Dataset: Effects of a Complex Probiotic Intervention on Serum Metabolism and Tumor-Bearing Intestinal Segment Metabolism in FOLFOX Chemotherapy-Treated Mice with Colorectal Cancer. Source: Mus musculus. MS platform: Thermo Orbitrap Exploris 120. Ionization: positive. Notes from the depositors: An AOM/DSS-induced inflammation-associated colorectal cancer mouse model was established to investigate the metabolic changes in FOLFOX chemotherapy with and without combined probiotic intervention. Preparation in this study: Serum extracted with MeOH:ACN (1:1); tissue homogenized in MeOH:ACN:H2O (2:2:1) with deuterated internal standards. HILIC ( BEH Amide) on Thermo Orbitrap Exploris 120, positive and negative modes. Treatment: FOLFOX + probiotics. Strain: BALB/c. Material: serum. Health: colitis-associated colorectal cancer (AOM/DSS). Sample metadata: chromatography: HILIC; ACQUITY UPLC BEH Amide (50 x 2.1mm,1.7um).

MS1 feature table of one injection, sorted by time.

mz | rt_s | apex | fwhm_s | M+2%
707.420 | 233 | 3.3e5 | 7 | -
290.135 | 233 | 2.8e5 | 6 | -
288.167 | 233 | 1.8e5 | 3 | -
309.129 | 233 | 1.5e5 | 5 | -
134.081 | 233 | 7.7e4 | 4 | -
198.124 | 233 | 7.5e4 | 100 | -
231.134 | 233 | 7.0e4 | 4 | -
178.058 | 233 | 5.6e4 | 17 | -
138.974 | 233 | 5.5e4 | 10 | -
225.121 | 234 | 1.6e5 | 10 | -
218.125 | 234 | 1.6e5 | 3 | -
102.128 | 234 | 5.9e4 | 67 | -
334.186 | 235 | 1.7e6 | 2 | -
156.102 | 235 | 7.4e5 | 4 | -
176.067 | 235 | 5.8e5 | 3 | -
376.197 | 235 | 1.8e5 | 3 | -
343.161 | 235 | 1.7e5 | 5 | -
158.165 | 235 | 5.7e4 | 19 | -
233.113 | 236 | 1.1e5 | 7 | -
744.433 | 236 | 7.0e4 | 5 | -
320.134 | 236 | 7.0e4 | 4 | -
184.073 | 237 | 1.2e6 | 3 | -
256.094 | 237 | 9.2e5 | 5 | -
280.035 | 237 | 5.8e5 | 3 | -
278.076 | 237 | 4.9e5 | 4 | -
359.125 | 237 | 4.6e5 | 19 | -
266.160 | 237 | 3.0e5 | 4 | -
430.162 | 237 | 2.4e5 | 14 | -
505.225 | 237 | 2.3e5 | 3 | -
272.172 | 237 | 2.0e5 | 3 | -
220.118 | 237 | 1.9e5 | 3 | -
294.050 | 237 | 1.7e5 | 4 | -
288.087 | 237 | 1.2e5 | 19 | -
429.211 | 237 | 7.8e4 | 19 | -
289.071 | 237 | 6.3e4 | 18 | -
310.235 | 237 | 5.6e4 | 17 | -
262.981 | 237 | 5.5e4 | 18 | -
540.447 | 237 | 5.4e4 | 41 | -
222.080 | 237 | 4.8e5 | 2 | -
260.172 | 237 | 2.0e5 | 5 | -
219.098 | 238 | 7.7e5 | 6 | -
162.076 | 238 | 3.0e5 | 7 | -
144.928 | 238 | 1.1e5 | 19 | -
202.071 | 238 | 9.4e4 | 4 | -
241.080 | 238 | 7.1e4 | 4 | -
304.151 | 238 | 5.7e4 | 3 | -
468.293 | 239 | 2.9e5 | 4 | -
205.118 | 239 | 7.3e4 | 3 | -
245.113 | 240 | 2.6e5 | 3 | -
263.112 | 240 | 1.6e5 | 3 | -
121.069 | 240 | 1.3e5 | 4 | -
227.103 | 240 | 1.2e5 | 4 | -
197.140 | 240 | 1.2e5 | 18 | -
137.107 | 240 | 1.1e5 | 20 | -
212.103 | 240 | 8.2e4 | 3 | -
338.145 | 240 | 7.6e4 | 5 | -
89.107 | 240 | 6.8e4 | 18 | -
242.127 | 240 | 6.6e4 | 3 | -
257.150 | 240 | 5.8e4 | 12 | -
213.123 | 241 | 1.8e6 | 6 | -
157.083 | 241 | 3.6e5 | 19 | -
308.091 | 241 | 3.2e5 | 3 | -
189.160 | 241 | 1.9e5 | 38 | -
252.098 | 241 | 9.8e4 | 10 | -
330.073 | 241 | 7.8e4 | 3 | -
270.109 | 241 | 7.2e4 | 8 | -
199.991 | 241 | 6.2e4 | 7 | -
286.140 | 242 | 7.2e5 | 4 | -
246.156 | 242 | 6.7e5 | 4 | -
246.145 | 242 | 4.9e5 | 3 | -
314.124 | 242 | 6.9e4 | 4 | -
281.048 | 242 | 1.3e5 | 19 | -
301.141 | 242 | 1.0e5 | 19 | -
207.098 | 242 | 7.7e4 | 7 | -
252.157 | 242 | 6.6e4 | 19 | -
227.114 | 243 | 8.4e5 | 4 | -
250.178 | 243 | 1.6e5 | 19 | -
210.087 | 243 | 8.1e4 | 3 | -
157.072 | 243 | 5.4e4 | 8 | -
316.188 | 243 | 5.3e4 | 17 | -
289.126 | 244 | 3.2e5 | 19 | -
360.129 | 244 | 1.6e5 | 5 | -
245.125 | 244 | 1.6e5 | 5 | -
266.173 | 244 | 1.0e5 | 19 | -
103.123 | 244 | 7.2e4 | 17 | -
253.203 | 244 | 6.0e4 | 9 | -
156.077 | 245 | 2.3e6 | 15 | -
122.081 | 245 | 5.7e5 | 16 | -
174.135 | 245 | 2.7e5 | 2 | -
275.135 | 245 | 2.2e5 | 3 | -
110.071 | 245 | 2.0e5 | 18 | -
174.099 | 245 | 1.0e5 | 7 | -
231.098 | 246 | 2.7e5 | 6 | -
374.145 | 246 | 1.8e5 | 3 | -
147.069 | 246 | 9.4e4 | 9 | -
227.064 | 246 | 7.9e4 | 5 | -
299.135 | 246 | 5.4e4 | 8 | -
205.082 | 247 | 2.3e6 | 5 | -
249.108 | 247 | 4.2e5 | 10 | -
332.156 | 247 | 2.6e5 | 3 | -
188.055 | 247 | 2.3e5 | 5 | -
295.096 | 247 | 2.0e5 | 6 | -
88.039 | 247 | 1.3e5 | 14 | -
540.272 | 247 | 1.1e5 | 3 | -
136.064 | 247 | 6.0e4 | 5 | -
310.176 | 247 | 9.8e5 | 5 | -
142.939 | 247 | 7.0e5 | 7 | -
144.982 | 247 | 5.6e5 | 56 | -
276.196 | 247 | 4.9e5 | 5 | -
134.045 | 247 | 4.7e5 | 6 | -
146.981 | 247 | 2.5e5 | 56 | -
158.912 | 247 | 2.0e5 | 5 | -
220.916 | 247 | 1.4e5 | 4 | -
218.975 | 247 | 9.5e4 | 3 | -
240.906 | 247 | 9.4e4 | 4 | -
212.164 | 247 | 7.3e4 | 88 | -
340.865 | 247 | 6.3e4 | 5 | -
116.034 | 247 | 5.6e4 | 13 | -
230.175 | 247 | 5.4e4 | 104 | -
100.039 | 247 | 5.3e4 | 13 | -
128.071 | 248 | 2.3e6 | 25 | -
333.140 | 248 | 1.3e6 | 2 | -
144.066 | 248 | 3.6e5 | 25 | -
226.180 | 248 | 1.4e5 | 88 | -
191.066 | 248 | 8.7e4 | 5 | -
226.084 | 249 | 8.6e5 | 6 | -
262.888 | 249 | 4.8e5 | 5 | -
278.862 | 249 | 2.8e5 | 5 | -
382.837 | 249 | 2.6e5 | 5 | -
242.079 | 249 | 2.6e5 | 6 | -
288.253 | 249 | 2.5e5 | 6 | -
262.103 | 249 | 2.2e5 | 9 | -
398.811 | 249 | 1.9e5 | 5 | -
293.098 | 249 | 1.5e5 | 3 | -
202.071 | 249 | 1.3e5 | 5 | -
213.066 | 249 | 1.0e5 | 52 | -
414.786 | 249 | 6.9e4 | 5 | -
502.787 | 249 | 6.9e4 | 5 | -
202.107 | 249 | 6.5e4 | 3 | -
215.081 | 249 | 6.1e4 | 9 | -
82.065 | 249 | 6.1e4 | 17 | -
294.836 | 249 | 5.8e4 | 5 | -
758.570 | 249 | 5.7e4 | 6 | -
84.044 | 250 | 1.3e6 | 7 | -
235.092 | 250 | 1.1e6 | 4 | -
298.101 | 250 | 5.0e5 | 5 | -
703.575 | 250 | 2.8e5 | 6 | 17
259.092 | 250 | 2.6e5 | 4 | -
309.129 | 250 | 2.3e5 | 4 | -
114.055 | 250 | 2.1e5 | 37 | -
336.087 | 250 | 2.0e5 | 4 | -
337.143 | 250 | 1.8e5 | 92 | -
213.087 | 250 | 1.7e5 | 5 | -
166.053 | 250 | 1.6e5 | 8 | -
175.071 | 250 | 1.5e5 | 9 | -
164.045 | 250 | 1.4e5 | 6 | -
140.118 | 250 | 1.4e5 | 81 | -
148.074 | 250 | 1.3e5 | 9 | -
166.086 | 250 | 1.2e5 | 67 | -
496.340 | 250 | 1.2e5 | 6 | -
518.761 | 250 | 9.6e4 | 5 | -
524.371 | 250 | 9.4e4 | 6 | -
418.050 | 250 | 9.4e4 | 4 | -
142.061 | 250 | 9.1e4 | 13 | -
182.081 | 250 | 8.8e4 | 52 | -
155.045 | 250 | 8.2e4 | 36 | -
813.684 | 250 | 7.0e4 | 5 | -
168.066 | 250 | 6.4e4 | 5 | -
408.180 | 250 | 6.2e4 | 93 | -
420.794 | 250 | 5.8e4 | 7 | -
217.082 | 250 | 5.7e4 | 3 | -
786.601 | 250 | 5.6e4 | 7 | -
89.035 | 250 | 5.5e4 | 10 | -
731.606 | 250 | 5.5e4 | 5 | -
176.103 | 250 | 2.3e6 | 5 | -
305.145 | 250 | 1.3e6 | 4 | -
365.174 | 250 | 2.2e5 | 9 | -
164.921 | 250 | 1.8e5 | 11 | -
284.870 | 250 | 1.5e5 | 5 | -
300.844 | 250 | 1.1e5 | 5 | -
150.058 | 250 | 8.9e4 | 15 | -
288.119 | 250 | 8.4e4 | 4 | -
314.075 | 250 | 8.4e4 | 5 | -
163.050 | 250 | 6.8e4 | 32 | -
404.819 | 250 | 6.3e4 | 7 | -
114.066 | 251 | 7.2e5 | 96 | -
247.129 | 251 | 1.8e5 | 9 | -
285.119 | 251 | 1.5e5 | 8 | -
271.129 | 251 | 8.1e4 | 33 | -
111.067 | 251 | 6.5e4 | 39 | -
126.103 | 251 | 6.1e4 | 40 | -
232.140 | 252 | 1.1e6 | 6 | -
203.139 | 252 | 3.0e5 | 11 | -
174.135 | 252 | 2.3e5 | 9 | -
174.098 | 252 | 1.2e5 | 13 | -
188.176 | 252 | 9.9e4 | 65 | -
338.145 | 252 | 7.7e4 | 7 | -
229.155 | 252 | 5.5e4 | 16 | -
351.159 | 253 | 3.6e5 | 9 | -
233.113 | 253 | 1.7e5 | 4 | -
